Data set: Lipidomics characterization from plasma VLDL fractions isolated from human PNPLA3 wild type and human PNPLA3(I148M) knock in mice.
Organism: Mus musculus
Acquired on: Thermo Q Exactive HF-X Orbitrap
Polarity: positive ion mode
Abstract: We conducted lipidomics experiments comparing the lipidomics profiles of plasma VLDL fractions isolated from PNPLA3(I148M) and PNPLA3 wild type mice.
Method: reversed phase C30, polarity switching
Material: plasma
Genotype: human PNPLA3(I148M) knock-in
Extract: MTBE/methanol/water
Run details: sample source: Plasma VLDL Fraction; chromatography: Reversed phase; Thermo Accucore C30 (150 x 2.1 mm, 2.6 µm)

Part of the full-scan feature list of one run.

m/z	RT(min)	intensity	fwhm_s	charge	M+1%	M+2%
311.1827	19.63	2.1e5	83	-	-	-
309.2034	19.63	1.9e5	231	-	-	-
214.1802	19.63	1.8e5	106	-	-	-
531.5254	19.63	1.7e5	5	-	-	-
340.3322	19.63	1.6e5	32	-	-	-
1018.7871	19.65	2.7e5	6	1	64	-
210.1795	19.65	1.9e5	46	-	-	-
209.1648	19.69	1.6e5	31	-	-	-
893.7431	19.71	8.1e5	10	-	-	-
897.6951	19.71	3.6e5	8	1	57	-
966.7566	19.71	1.7e5	4	-	-	-
740.5781	19.74	1.7e5	32	-	-	-
216.1458	19.74	1.7e5	14	-	-	-
687.5701	19.74	1.6e5	4	-	-	-
211.1329	19.75	5.4e5	385	-	-	-
816.7095	19.75	2.3e5	25	-	-	-
369.2977	19.75	2.2e5	249	-	-	-
309.1305	19.75	2.0e5	110	-	-	-
263.1867	19.75	1.9e5	11	-	-	-
321.2644	19.75	1.7e5	28	-	-	-
257.1360	19.75	1.5e5	41	-	-	-
766.7176	19.77	1.7e5	56	-	-	-
291.2538	19.77	1.6e5	68	-	-	-
220.1057	19.78	1.5e5	19	-	-	-
726.6112	19.80	2.2e5	130	-	-	-
791.6916	19.80	2.0e5	17	-	-	-
365.1923	19.80	1.7e5	8	-	-	-
989.7934	19.81	6.2e5	6	1	69	-
925.7169	19.81	3.2e5	12	-	-	-
268.1021	19.81	1.8e5	173	-	-	-
562.5757	19.81	1.7e5	51	-	-	-
294.9390	19.81	1.7e5	20	-	-	-
323.1825	19.81	1.6e5	57	-	-	-
989.7006	19.83	5.3e5	5	1	71	37
242.1868	19.83	2.6e5	6	-	-	-
939.6855	19.83	2.3e5	11	-	-	-
859.7622	19.83	1.9e5	19	-	-	-
406.2931	19.83	1.6e5	31	-	-	-
258.1561	19.83	1.6e5	65	-	-	-
235.1552	19.84	2.4e5	216	-	-	-
356.2853	19.84	2.1e5	179	-	-	-
360.1805	19.84	2.0e5	36	-	-	-
204.0980	19.86	6.0e5	432	-	-	-
999.7415	19.86	1.9e5	4	-	-	-
275.1238	19.90	4.3e5	119	-	-	-
659.6047	19.90	2.3e5	193	-	-	-
898.6984	19.90	2.0e5	9	-	-	-
842.7243	19.91	4.6e5	17	1	61	-
921.7644	19.91	3.6e5	14	-	-	-
338.2174	19.91	2.0e5	53	-	-	-
432.2806	19.91	1.8e5	51	-	-	-
241.0696	19.91	1.7e5	27	-	-	-
420.3319	19.91	1.7e5	18	-	-	-
691.6116	19.91	1.6e5	10	-	-	-
279.1576	19.91	1.6e5	25	-	-	-
924.7138	19.93	8.9e5	13	-	-	-
371.2768	19.93	8.4e5	247	-	-	-
355.2816	19.93	8.2e5	247	-	-	-
328.2540	19.93	4.7e5	201	-	-	-
223.1918	19.93	3.1e5	384	-	-	-
870.7461	19.93	1.9e5	8	-	-	-
293.1721	19.93	1.7e5	18	-	-	-
443.1831	19.94	4.4e5	111	-	-	-
947.7107	19.94	2.3e5	5	-	-	-
437.1934	19.94	2.2e5	102	-	-	-
287.1466	19.94	2.0e5	178	-	-	-
272.9697	19.94	1.9e5	154	-	-	-
817.7136	19.94	1.9e5	23	-	-	-
991.7997	19.94	1.7e5	10	-	-	-
874.6988	19.94	1.6e5	5	-	-	-
942.7552	19.96	9.6e5	7	1	73	-
313.9962	19.96	1.9e5	207	-	-	-
248.1868	19.96	1.7e5	43	-	-	-
685.5549	19.97	3.1e5	5	-	-	-
213.0869	19.97	2.2e5	344	-	-	-
663.5737	19.97	2.0e5	8	-	-	-
483.2721	19.97	1.6e5	45	-	-	-
751.6332	19.99	2.1e5	36	-	-	-
295.2255	19.99	1.8e5	7	-	-	-
1020.8017	20.00	4.4e5	5	1	74	-
297.1671	20.00	2.0e5	181	-	-	-
229.1048	20.00	1.6e5	13	-	-	-
987.8134	20.02	2.0e5	10	-	-	-
236.1948	20.02	1.9e5	4	-	-	-
266.1966	20.02	1.8e5	153	-	-	-
414.2698	20.02	1.7e5	8	-	-	-
1071.9401	20.02	1.6e5	7	-	-	-
965.7011	20.03	6.2e5	5	1	71	27
239.0802	20.03	2.1e5	62	-	-	-
1011.8133	20.03	2.0e5	4	1	92	-
224.1501	20.03	1.9e5	189	-	-	-
668.6176	20.03	1.7e5	15	-	-	-
297.2033	20.03	1.6e5	8	-	-	-
740.5780	20.03	1.6e5	10	-	-	-
686.6565	20.03	1.6e5	41	-	-	-
280.1760	20.06	1.8e5	188	-	-	-
252.1449	20.06	1.6e5	10	-	-	-
413.2662	20.07	4.9e5	345	-	-	-
457.2773	20.07	2.0e5	203	-	-	-
313.1983	20.07	1.7e5	38	-	-	-
374.3027	20.09	4.7e5	114	-	-	-
406.3291	20.09	3.7e5	218	-	-	-
221.1012	20.09	2.0e5	184	-	-	-
735.6386	20.09	1.7e5	6	-	-	-
335.2189	20.09	1.6e5	11	-	-	-
313.1167	20.10	2.4e5	112	-	-	-
785.6884	20.10	2.3e5	65	-	-	-
1065.8254	20.12	5.7e5	6	1	72	-
965.7919	20.12	4.5e5	8	-	-	-
205.1448	20.12	3.9e5	353	-	-	-
265.1326	20.12	2.0e5	14	-	-	-
224.8152	20.12	1.8e5	72	-	-	-
258.1562	20.12	1.6e5	9	-	-	-
896.7619	20.13	9.9e5	9	1	23	-
999.7420	20.13	9.3e5	6	1	91	31
873.6945	20.13	4.3e5	8	1	62	-
226.1299	20.13	2.2e5	186	-	-	-
939.7771	20.13	1.7e5	6	-	-	-
268.1398	20.13	1.7e5	326	-	-	-
211.1440	20.13	1.6e5	9	-	-	-
344.2279	20.15	3.1e5	319	-	-	-
343.2243	20.15	2.1e5	192	-	-	-
212.1757	20.15	2.0e5	11	-	-	-
496.3848	20.15	1.8e5	23	-	-	-
617.6349	20.15	1.7e5	42	-	-	-
973.7260	20.16	4.6e5	5	1	77	-
924.7139	20.16	2.8e5	5	-	-	-
628.5004	20.18	1.7e5	8	-	-	-
453.3253	20.18	1.6e5	24	-	-	-
420.3319	20.19	2.1e5	47	-	-	-
278.1601	20.19	1.6e5	22	-	-	-
932.7704	20.21	4.4e5	8	1	64	-
210.0985	20.21	1.8e5	27	-	-	-
228.1456	20.21	1.6e5	31	-	-	-
818.7238	20.22	7.4e5	16	1	47	-
906.7557	20.22	3.7e5	8	1	58	-
823.6793	20.22	1.9e5	5	-	-	-
240.1531	20.22	1.8e5	5	-	-	-
325.2599	20.22	1.8e5	3	-	-	-
271.1764	20.23	1.9e5	16	-	-	-
244.1405	20.23	1.8e5	70	-	-	-
281.1597	20.23	1.6e5	12	-	-	-
986.8897	20.25	3.2e5	136	-	-	-
761.6697	20.25	1.9e5	8	-	-	-
384.3472	20.25	1.6e5	14	-	-	-
344.1761	20.26	3.3e5	235	-	-	-
414.2698	20.26	1.8e5	17	-	-	-
444.3238	20.26	1.5e5	7	-	-	-
792.7084	20.28	4.2e5	10	1	48	-
409.3121	20.28	3.5e5	168	-	-	-
477.4781	20.28	1.6e5	16	-	-	-
849.6944	20.29	4.0e5	17	1	68	-
998.8078	20.29	3.5e5	12	-	-	-
725.6880	20.29	2.8e5	95	-	-	-
309.2033	20.29	2.0e5	36	-	-	-
372.2803	20.29	1.9e5	36	-	-	-
941.7922	20.31	8.3e5	6	1	45	-
350.2663	20.31	3.5e5	191	-	-	-
992.7210	20.31	2.9e5	4	-	-	-
323.1452	20.31	2.2e5	46	-	-	-
248.1241	20.31	2.2e5	157	-	-	-
242.6913	20.31	2.0e5	3	-	-	-
210.1794	20.31	1.6e5	10	-	-	-
880.7183	20.32	5.1e5	5	1	55	-
915.7777	20.32	2.6e5	13	-	-	-
942.7041	20.32	2.1e5	10	-	-	-
283.2129	20.32	1.9e5	275	-	-	-
277.2021	20.32	1.9e5	9	-	-	-
215.1390	20.32	1.7e5	7	-	-	-
261.1962	20.32	1.7e5	8	-	-	-
997.8032	20.34	8.5e5	18	-	-	-
965.7929	20.34	7.8e5	6	1	72	-
1015.8098	20.34	3.5e5	5	-	-	-
770.6902	20.34	2.1e5	135	-	-	-
915.6845	20.34	2.0e5	3	-	-	-
469.3932	20.34	2.0e5	52	-	-	-
409.1982	20.34	1.8e5	186	-	-	-
209.1648	20.34	1.8e5	7	-	-	-
214.0499	20.34	1.6e5	11	-	-	-
837.5915	20.34	1.6e5	10	-	-	-
203.1504	20.34	1.6e5	10	-	-	-
452.3582	20.35	1.9e5	39	-	-	-
949.7266	20.37	6.8e5	7	1	61	-
213.1096	20.37	3.6e5	206	-	-	-
307.2491	20.37	2.0e5	124	-	-	-
814.7154	20.37	1.8e5	19	-	-	-
325.1983	20.37	1.8e5	17	-	-	-
255.1450	20.37	1.8e5	201	-	-	-
279.1578	20.37	1.7e5	10	-	-	-
311.1447	20.37	1.7e5	6	-	-	-
356.2853	20.37	1.5e5	5	-	-	-
295.2492	20.38	2.0e5	146	-	-	-
215.1755	20.38	1.7e5	28	-	-	-
917.6997	20.39	1.9e5	7	-	-	-
267.1566	20.39	1.9e5	26	-	-	-
744.6743	20.39	1.6e5	15	-	-	-
257.1359	20.39	1.6e5	10	-	-	-
705.5905	20.41	1.8e5	7	-	-	-
883.7593	20.41	1.8e5	4	-	-	-
406.2931	20.41	1.8e5	16	-	-	-
